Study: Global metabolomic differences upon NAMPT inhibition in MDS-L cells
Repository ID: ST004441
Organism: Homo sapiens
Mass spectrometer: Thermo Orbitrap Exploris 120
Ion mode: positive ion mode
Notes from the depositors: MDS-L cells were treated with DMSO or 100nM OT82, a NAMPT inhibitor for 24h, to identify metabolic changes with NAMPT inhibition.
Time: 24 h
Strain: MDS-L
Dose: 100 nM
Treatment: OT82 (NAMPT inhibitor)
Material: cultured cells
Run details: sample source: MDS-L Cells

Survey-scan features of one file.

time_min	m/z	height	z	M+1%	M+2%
3.80	94.045	7.8e6	-	-	-
3.80	165.991	6.8e6	1	6	35
3.80	140.996	6.5e6	1	4	38
3.80	112.518	4.5e6	-	-	-
3.80	82.537	3.7e6	-	-	-
3.80	100.014	3.4e6	-	-	-
3.80	100.011	3.1e6	-	-	-
3.80	287.889	3.0e6	1	12	91
3.80	226.012	2.9e6	-	-	-
3.80	132.035	2.9e6	-	-	-
3.80	330.916	2.8e6	-	-	-
3.80	188.979	2.8e6	1	6	27
3.80	185.983	2.8e6	-	-	-
3.80	119.528	2.6e6	-	-	-
3.80	101.509	2.2e6	-	-	-
3.80	161.970	2.1e6	-	-	-
3.80	117.960	2.1e6	-	-	-
3.80	291.890	1.8e6	-	-	-
3.80	133.530	1.8e6	-	-	-
3.80	145.954	1.7e6	-	-	-
3.80	332.916	1.6e6	-	-	-
3.80	112.517	1.6e6	-	-	-
3.80	92.503	1.5e6	-	-	-
3.80	91.009	1.5e6	-	-	-
3.80	151.035	1.5e6	-	-	-
3.80	181.014	1.3e6	-	-	-
3.80	334.912	1.3e6	-	-	-
3.80	73.532	1.2e6	-	-	-
3.80	91.006	1.2e6	-	-	-
3.80	78.999	1.2e6	-	-	-
3.80	113.518	1.1e6	-	-	-
3.80	101.012	1.0e6	-	-	-
3.80	228.008	1.0e6	-	-	-
3.80	211.011	9.7e5	-	-	-
3.80	133.033	9.5e5	-	-	-
3.80	307.900	9.1e5	-	-	-
3.80	291.885	9.1e5	-	-	-
3.80	163.965	8.9e5	-	-	-
3.80	187.982	8.6e5	-	-	-
3.80	95.044	8.6e5	-	-	-
3.80	101.010	7.9e5	-	-	-
3.80	113.528	7.9e5	-	-	-
3.80	332.911	7.7e5	-	-	-
3.80	309.900	7.5e5	-	-	-
3.80	123.040	7.1e5	-	-	-
3.80	102.509	6.5e5	-	-	-
3.80	132.032	6.1e5	-	-	-
3.80	182.022	5.4e5	-	-	-
3.80	92.006	5.2e5	-	-	-
3.80	125.972	5.2e5	-	-	-
3.80	94.545	5.0e5	-	-	-
3.80	331.914	5.0e5	-	-	-
3.80	160.984	4.9e5	-	-	-
3.80	182.985	3.6e7	1	5	-
3.80	141.959	1.5e7	1	3	35
3.80	115.964	5.2e6	-	-	-
3.80	184.002	4.6e6	-	-	-
3.80	205.017	3.8e6	-	-	-
3.80	159.969	3.8e6	-	-	-
3.80	125.986	3.3e6	-	-	-
3.80	167.013	3.2e6	1	8	-
3.80	158.986	2.7e6	-	-	-
3.80	181.988	2.3e6	-	-	-
3.80	180.990	2.2e6	-	-	-
3.80	400.764	2.2e6	2	39	-
3.80	120.026	1.9e6	-	-	-
3.80	328.915	1.9e6	1	21	-
3.80	163.991	1.9e6	-	-	-
3.80	185.997	1.7e6	-	-	-
3.80	143.981	1.5e6	-	-	-
3.80	108.518	1.4e6	-	-	-
3.80	138.995	1.4e6	-	-	-
3.80	140.962	1.2e6	-	-	-
3.80	120.526	1.1e6	-	-	-
3.80	271.917	1.1e6	-	-	-
3.80	157.989	9.6e5	-	-	-
3.80	153.993	9.0e5	-	-	-
3.80	69.994	7.8e5	-	-	-
3.80	183.986	7.3e5	-	-	-
3.80	305.900	6.8e5	-	-	-
3.80	94.546	6.7e5	-	-	-
3.80	208.015	6.3e5	-	-	-
3.80	98.961	5.8e5	-	-	-
3.80	121.023	5.3e5	-	-	-
3.80	134.530	4.9e5	-	-	-
3.81	154.990	2.6e7	1	5	25
3.81	102.034	1.5e7	-	-	-
3.81	109.522	5.9e6	-	-	-
3.81	81.521	4.3e6	-	-	-
3.81	98.014	3.9e6	-	-	-
3.81	130.533	2.9e6	-	-	-
3.81	122.547	2.3e6	-	-	-
3.81	89.008	2.1e6	-	-	-
3.81	152.995	1.4e6	-	-	-
3.81	224.012	5.9e5	-	-	-
3.81	137.987	5.6e5	-	-	-
3.81	110.020	1.0e8	-	-	-
3.81	110.522	1.0e7	-	-	-
3.81	90.526	7.2e6	-	-	-
3.81	119.014	5.0e6	-	-	-
3.81	130.522	4.3e6	-	-	-
3.81	110.519	1.5e6	-	-	-
3.81	102.536	1.2e6	-	-	-
3.81	732.555	1.0e6	-	-	-
3.81	108.023	9.5e5	-	-	-
3.81	393.740	7.3e5	2	78	-
3.81	175.492	7.3e5	-	-	-
3.81	758.570	5.8e5	1	47	-
3.81	401.761	5.6e5	2	65	-
3.81	119.515	5.1e5	-	-	-
3.81	163.984	4.9e5	-	-	-
3.82	109.023	6.7e6	-	-	-
3.82	195.993	4.0e6	1	6	-
3.82	110.521	2.3e6	-	-	-
3.82	399.764	1.6e6	2	59	-
3.82	105.016	1.1e6	-	-	-
3.82	178.991	8.7e5	-	-	-
3.82	168.999	6.3e5	-	-	-
3.82	150.996	4.9e5	-	-	-
3.82	167.999	5.6e6	-	-	-
3.82	223.988	3.6e6	-	-	-
3.82	125.530	1.2e6	-	-	-
3.82	343.286	1.2e6	2	40	-
3.82	703.575	1.0e6	1	52	-
3.82	137.037	7.0e5	-	-	-
3.83	116.524	3.6e6	1	8	-
3.83	126.972	3.4e6	-	-	-
3.83	149.988	2.0e6	-	-	-
3.85	147.031	5.5e5	-	-	-
3.86	173.030	6.3e5	-	-	-
3.94	241.884	1.0e6	-	-	-
3.95	282.910	3.1e6	-	-	-
3.95	259.894	5.8e5	-	-	-
3.97	68.993	2.2e6	-	-	-
3.97	105.520	6.1e5	-	-	-
3.97	155.991	5.6e5	-	-	-
3.98	172.956	1.4e6	-	-	-
3.98	156.991	1.1e6	-	-	-
3.99	89.507	5.7e7	-	-	-
3.99	113.964	2.2e7	-	-	-
3.99	99.014	5.6e6	-	-	-
3.99	119.014	1.4e6	-	-	-
3.99	115.964	1.2e6	-	-	-
3.99	97.515	5.1e6	-	-	-
3.99	90.009	3.8e6	-	-	-
3.99	234.957	5.6e5	-	-	-
4.00	88.509	3.2e6	-	-	-
4.00	99.012	1.8e6	-	-	-
4.00	158.961	1.2e6	-	-	-
4.00	90.007	1.2e6	-	-	-
4.00	114.964	5.5e5	-	-	-
4.01	112.528	1.7e6	-	-	-
4.01	118.528	4.0e6	-	-	-
4.01	90.507	1.8e6	-	-	-
4.01	111.522	1.7e6	-	-	-
4.01	119.014	1.4e6	-	-	-
4.02	98.512	8.3e7	-	-	-
4.02	114.967	5.4e5	-	-	-
4.03	99.512	5.1e6	-	-	-
4.03	77.999	2.6e6	-	-	-
4.03	116.524	1.1e6	-	-	-
4.03	328.915	7.6e5	-	-	-
4.03	131.974	3.7e6	-	-	-
4.03	111.969	1.1e6	-	-	-
4.03	105.520	6.3e5	-	-	-
4.04	99.014	5.6e6	-	-	-
4.04	90.507	1.5e6	-	-	-
4.05	287.889	1.5e6	-	-	-
4.05	68.993	1.8e6	-	-	-
4.06	99.011	7.9e5	-	-	-
4.07	184.986	1.4e6	-	-	-
4.07	180.990	9.8e5	-	-	-
4.11	99.513	4.0e6	-	-	-
4.11	156.991	7.2e5	-	-	-
4.12	99.014	4.5e6	-	-	-
4.12	184.986	1.1e6	-	-	-
4.13	99.512	4.1e6	-	-	-
4.16	90.507	1.0e6	-	-	-
4.16	99.513	3.5e6	-	-	-
4.17	180.990	6.1e5	-	-	-
4.19	171.993	2.2e6	1	3	-
4.20	90.009	2.0e6	-	-	-
4.20	199.988	1.9e6	-	-	-
4.21	99.513	3.2e6	-	-	-
4.21	184.986	8.0e5	-	-	-
4.21	90.507	7.1e5	-	-	-
4.22	304.892	4.9e5	-	-	-
4.25	99.513	3.0e6	-	-	-
4.25	90.507	9.4e5	-	-	-
4.27	68.993	1.1e6	-	-	-
4.30	99.014	2.7e6	-	-	-
4.32	99.014	2.6e6	-	-	-
4.33	90.507	7.8e5	-	-	-
4.33	184.986	6.1e5	-	-	-
4.37	195.993	5.0e5	-	-	-
4.37	99.014	2.3e6	-	-	-
4.37	90.507	7.7e5	-	-	-
4.40	99.014	2.1e6	-	-	-
4.52	68.993	6.3e5	-	-	-
4.59	99.014	1.5e6	-	-	-
4.59	90.507	5.7e5	-	-	-
4.60	90.507	6.5e5	-	-	-
4.63	90.507	6.1e5	-	-	-
4.65	68.993	5.0e5	-	-	-
4.67	90.507	6.6e5	-	-	-
